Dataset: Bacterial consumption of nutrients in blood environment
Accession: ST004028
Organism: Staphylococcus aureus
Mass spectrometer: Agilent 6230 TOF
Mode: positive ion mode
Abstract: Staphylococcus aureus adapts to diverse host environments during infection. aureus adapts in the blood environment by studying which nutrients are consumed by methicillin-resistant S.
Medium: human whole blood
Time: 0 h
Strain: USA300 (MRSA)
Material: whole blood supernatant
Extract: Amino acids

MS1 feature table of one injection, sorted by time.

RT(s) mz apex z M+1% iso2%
1226 232.151 8.4e3 - - -
1227 241.095 3.4e4 - - -
1227 297.154 1.3e4 - - -
1227 291.102 1.1e4 - - -
1227 199.127 9.3e3 - - -
1227 325.160 8.7e3 - - -
1227 212.107 8.2e3 - - -
1227 266.105 8.1e3 - - -
1228 295.206 2.1e4 - - -
1228 322.189 1.9e4 - - -
1228 233.078 1.5e4 - - -
1228 262.094 1.3e4 - - -
1228 216.089 9.2e3 - - -
1229 175.032 8.1e3 - - -
1230 167.074 2.2e4 - - -
1230 203.063 1.9e4 - - -
1230 84.995 1.7e4 - - -
1230 205.059 1.6e4 - - -
1230 248.090 1.4e4 - - -
1230 296.156 9.1e3 - - -
1231 262.090 1.3e4 - - -
1231 235.106 1.3e4 - - -
1231 142.070 1.0e4 - - -
1231 323.156 9.2e3 - - -
1231 273.080 9.1e3 - - -
1232 280.157 1.1e4 - - -
1232 302.969 8.9e3 - - -
1233 229.054 1.7e4 - - -
1233 232.105 1.6e4 - - -
1233 170.076 1.6e4 - - -
1233 327.143 1.2e4 - - -
1233 236.109 1.0e4 - - -
1234 159.009 1.6e4 - - -
1234 285.115 1.5e4 - - -
1234 248.086 1.3e4 - - -
1234 192.077 1.2e4 - - -
1234 115.552 8.8e3 - - -
1235 104.060 8.1e3 - - -
1236 276.087 8.7e3 - - -
1236 328.969 8.4e3 - - -
